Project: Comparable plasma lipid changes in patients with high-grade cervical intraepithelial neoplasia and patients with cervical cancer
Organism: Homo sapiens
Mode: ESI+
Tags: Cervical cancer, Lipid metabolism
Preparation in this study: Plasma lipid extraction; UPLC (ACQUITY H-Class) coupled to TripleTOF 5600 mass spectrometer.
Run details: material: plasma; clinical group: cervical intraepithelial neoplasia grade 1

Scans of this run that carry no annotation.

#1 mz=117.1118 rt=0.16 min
117.112, int 1000
59.061, int 756
75.101, int 756
72.046, int 488
74.094, int 488
74.098, int 488
74.103, int 488
98.970, int 488
54.993, int 244
59.051, int 244

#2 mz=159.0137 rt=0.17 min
98.977, int 1000
98.981, int 551
98.974, int 498
159.015, int 198
54.987, int 150
98.992, int 150
99.977, int 97
117.101, int 97

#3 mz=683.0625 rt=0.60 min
683.060, int 1000
683.071, int 687
282.127, int 37
315.082, int 37
620.812, int 37
622.894, int 37

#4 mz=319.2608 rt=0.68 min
319.262, int 1000
319.257, int 886
128.959, int 54
161.011, int 54
236.958, int 54
256.952, int 54
259.138, int 54
260.180, int 54
261.150, int 54
274.891, int 54

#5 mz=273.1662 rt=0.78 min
273.169, int 1000
273.162, int 613
59.063, int 75
174.131, int 38
175.145, int 38
177.077, int 38
180.063, int 38
185.094, int 38
186.118, int 38
196.942, int 38

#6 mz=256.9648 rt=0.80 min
256.963, int 1000
196.924, int 160
196.912, int 103

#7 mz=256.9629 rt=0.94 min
256.961, int 1000
98.983, int 131
196.914, int 131
58.063, int 65
59.066, int 65
173.132, int 65

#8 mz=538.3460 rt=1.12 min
281.051, int 1000
505.118, int 1000
521.120, int 1000
521.139, int 1000
536.403, int 677
283.049, int 645
505.093, int 645
270.953, int 323

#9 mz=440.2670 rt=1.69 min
440.270, int 1000
440.264, int 701
198.991, int 500
423.240, int 451
423.246, int 348
180.980, int 250
311.109, int 201
311.117, int 201
423.222, int 152
57.075, int 98

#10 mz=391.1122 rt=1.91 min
149.021, int 1000
149.026, int 668
167.031, int 332
279.154, int 285
71.085, int 145
261.141, int 145
113.134, int 93
169.047, int 93
299.084, int 93

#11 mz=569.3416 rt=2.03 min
569.335, int 1000
569.349, int 842
184.073, int 144
166.056, int 35
184.063, int 35
185.084, int 35
390.214, int 35
441.306, int 35
447.970, int 35
480.967, int 35

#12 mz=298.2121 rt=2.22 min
248.244, int 1000
266.253, int 1000
266.257, int 1000
256.964, int 756
149.130, int 488
196.910, int 488
256.957, int 488
59.064, int 244
280.185, int 244
280.244, int 244

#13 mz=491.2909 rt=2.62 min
491.285, int 1000
491.294, int 851
435.219, int 149
435.228, int 149
435.240, int 120
379.169, int 58
57.068, int 29
474.178, int 29

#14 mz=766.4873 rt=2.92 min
766.492, int 1000
766.484, int 709
518.303, int 452
496.342, int 371
518.312, int 371
518.322, int 371
496.333, int 246
518.341, int 246
519.326, int 246
496.349, int 206

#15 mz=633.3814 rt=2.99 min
633.380, int 1000
551.379, int 343
470.254, int 150
573.338, int 150

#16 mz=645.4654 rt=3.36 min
645.457, int 1000
645.467, int 547
636.959, int 89
59.062, int 44
121.099, int 44
539.507, int 44
554.975, int 44
557.862, int 44
582.888, int 44
583.809, int 44

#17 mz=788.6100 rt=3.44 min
788.605, int 1000
788.617, int 783
177.107, int 68
620.999, int 68
714.968, int 68
727.120, int 68
771.538, int 68

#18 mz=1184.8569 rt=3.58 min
1184.844, int 1000
1184.864, int 726
863.027, int 64
912.090, int 64
923.747, int 64
1034.999, int 64
1035.076, int 64
1053.136, int 64
1055.674, int 64
1060.163, int 64

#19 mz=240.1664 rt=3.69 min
180.977, int 1000
240.166, int 718
127.086, int 282
158.013, int 282
195.126, int 282
198.121, int 282
60.080, int 141
134.096, int 141
223.200, int 141

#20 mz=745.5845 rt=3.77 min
745.587, int 1000
745.580, int 665
314.305, int 54
652.604, int 54
653.770, int 54
657.845, int 54
657.917, int 54
669.499, int 54
672.383, int 54
676.787, int 54

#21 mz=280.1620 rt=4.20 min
149.023, int 1000
150.027, int 905
280.161, int 683
149.020, int 641
206.087, int 544
149.028, int 388
205.078, int 225
205.082, int 156
205.087, int 156

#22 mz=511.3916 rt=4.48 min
511.384, int 1000
511.394, int 723
104.102, int 54
429.247, int 54
451.266, int 54
453.342, int 54
467.833, int 54
470.106, int 54
476.444, int 54

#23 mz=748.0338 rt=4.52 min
748.043, int 1000
748.035, int 853
748.024, int 652
89.063, int 49

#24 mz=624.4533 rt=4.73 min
624.462, int 1000
624.451, int 833
431.381, int 220
221.091, int 108
607.215, int 108
59.060, int 54

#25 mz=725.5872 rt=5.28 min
725.596, int 1000
725.584, int 607
59.065, int 42

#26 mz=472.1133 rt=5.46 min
472.114, int 1000
472.120, int 729
172.114, int 308
172.118, int 267
172.111, int 117
59.060, int 38
60.003, int 38
174.223, int 38
237.184, int 38
280.894, int 38

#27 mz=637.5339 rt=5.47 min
637.479, int 1000
637.529, int 926
637.508, int 725
637.550, int 682
637.468, int 674
637.540, int 597
637.515, int 523
637.493, int 520
637.454, int 516
637.522, int 481

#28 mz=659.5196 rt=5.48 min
659.516, int 1000
57.074, int 141

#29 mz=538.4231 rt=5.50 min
538.427, int 1000
505.090, int 203
521.117, int 203
281.051, int 131
283.037, int 131
417.037, int 131
505.128, int 131

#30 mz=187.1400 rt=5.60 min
187.143, int 1000
88.020, int 756
145.102, int 756
104.988, int 488
104.998, int 488
55.056, int 244
60.089, int 244
127.952, int 244
128.091, int 244
128.956, int 244

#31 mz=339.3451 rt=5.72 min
339.348, int 1000
339.340, int 777
59.062, int 109
269.265, int 109
322.306, int 109
58.076, int 54

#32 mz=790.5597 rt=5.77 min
790.560, int 1000
772.529, int 248
772.548, int 248
772.564, int 248
59.060, int 61

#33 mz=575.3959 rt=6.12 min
575.393, int 1000
575.399, int 672
59.064, int 95
573.615, int 61
59.058, int 31
279.162, int 31
280.161, int 31
290.211, int 31
390.236, int 31
409.861, int 31

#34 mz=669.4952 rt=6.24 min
669.496, int 1000
669.489, int 934
59.064, int 65
322.921, int 65
610.430, int 65
615.193, int 65
616.185, int 65
617.231, int 65
617.793, int 65
618.552, int 65

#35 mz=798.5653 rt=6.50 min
798.571, int 1000
798.559, int 697
780.566, int 194
780.531, int 168
780.539, int 145
780.547, int 145
780.559, int 121
592.483, int 47
780.476, int 47

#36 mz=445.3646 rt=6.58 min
428.378, int 1000
428.372, int 892
428.384, int 892
428.393, int 892
59.062, int 337
445.367, int 337
185.111, int 217
186.116, int 217

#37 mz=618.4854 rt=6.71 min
618.483, int 1000
618.494, int 1000
618.476, int 925
184.117, int 75
363.107, int 75
368.213, int 75
385.830, int 75
455.200, int 75
463.478, int 75
468.970, int 75

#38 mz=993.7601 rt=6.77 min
993.749, int 1000
993.762, int 570
931.832, int 93
933.891, int 93
133.093, int 47
964.430, int 47
971.582, int 47
972.419, int 47
976.777, int 47
983.992, int 47

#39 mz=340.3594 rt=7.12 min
340.361, int 1000
73.032, int 52
84.080, int 52
102.086, int 52
209.953, int 52
240.227, int 52
254.145, int 52
255.137, int 52
256.088, int 52
256.963, int 52

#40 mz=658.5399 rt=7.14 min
658.541, int 1000
658.533, int 842
497.381, int 692
497.388, int 692
497.375, int 617
497.397, int 534
641.495, int 150
415.262, int 75

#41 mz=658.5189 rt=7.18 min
658.511, int 1000
658.518, int 667
497.387, int 265
497.375, int 230
497.381, int 197
497.368, int 165
497.400, int 100
641.487, int 100
99.120, int 32

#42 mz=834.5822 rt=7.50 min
834.585, int 1000
834.573, int 693
816.560, int 223
816.585, int 223
510.491, int 129
492.482, int 97

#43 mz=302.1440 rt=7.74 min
302.147, int 1000
302.140, int 590
285.221, int 94
285.250, int 64
59.059, int 30
207.207, int 30
210.144, int 30
214.951, int 30
215.138, int 30
216.857, int 30

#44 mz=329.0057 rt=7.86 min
329.001, int 1000
329.006, int 853
252.997, int 402
98.982, int 250
174.990, int 250
174.985, int 152
176.986, int 152
252.984, int 152
241.110, int 98
250.992, int 98

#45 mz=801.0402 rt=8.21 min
781.558, int 1000
801.036, int 1000
781.542, int 804
781.530, int 333

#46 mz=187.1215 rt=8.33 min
187.122, int 1000
88.018, int 179
104.992, int 179
169.966, int 179
59.067, int 89
60.082, int 89

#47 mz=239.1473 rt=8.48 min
239.149, int 1000
133.083, int 181
89.059, int 137
180.981, int 88
197.089, int 88
80.940, int 44
220.998, int 44
221.162, int 44
221.185, int 44
222.079, int 44

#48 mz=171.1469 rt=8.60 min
171.148, int 1000
171.145, int 569
72.046, int 101
72.041, int 65
67.058, int 33
71.076, int 33
87.081, int 33
89.070, int 33
93.055, int 33

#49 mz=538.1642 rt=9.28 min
538.164, int 1000
505.105, int 268
505.111, int 268
521.126, int 203
281.055, int 131
282.042, int 131
283.049, int 131
147.075, int 65
444.367, int 65
505.096, int 65

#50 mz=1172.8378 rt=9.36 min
1172.834, int 1000
780.562, int 148
804.542, int 148
780.538, int 95
781.537, int 95
782.557, int 95
805.565, int 95

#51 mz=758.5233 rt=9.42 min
184.073, int 1000
756.208, int 272

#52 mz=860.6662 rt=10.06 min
860.663, int 1000
860.675, int 484
860.576, int 477
860.592, int 473
860.646, int 449
860.688, int 449
860.630, int 410
860.559, int 364
860.613, int 332
860.696, int 293

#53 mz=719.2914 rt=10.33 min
663.473, int 1000
663.455, int 837
184.075, int 672
663.437, int 508
184.065, int 328
717.376, int 328

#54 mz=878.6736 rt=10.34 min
878.669, int 1000
820.613, int 879
820.625, int 612
820.637, int 526
820.589, int 267

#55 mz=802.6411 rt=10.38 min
744.581, int 1000
802.641, int 940
744.569, int 873
744.554, int 807
744.600, int 554
772.598, int 307
772.563, int 247

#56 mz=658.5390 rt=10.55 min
658.531, int 1000
658.546, int 563
337.271, int 157
641.518, int 105
623.503, int 80
641.504, int 80
287.238, int 51
337.255, int 51
463.353, int 51
497.368, int 51

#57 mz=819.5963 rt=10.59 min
819.606, int 1000
761.567, int 832
819.594, int 780
819.586, int 724
761.595, int 472
761.606, int 434
760.605, int 143
761.556, int 108

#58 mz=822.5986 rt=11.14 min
822.598, int 1000
822.590, int 779
811.601, int 342
811.580, int 254
812.607, int 254
810.611, int 213
811.633, int 171
764.600, int 129
812.587, int 129

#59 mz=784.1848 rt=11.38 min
184.071, int 1000
133.085, int 500
757.590, int 500
775.868, int 500
781.600, int 500
781.980, int 500

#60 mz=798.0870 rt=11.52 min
798.089, int 1000
786.607, int 845
786.591, int 646
787.590, int 597
787.610, int 597
787.602, int 544
786.619, int 495
787.582, int 495
786.580, int 398
787.626, int 398
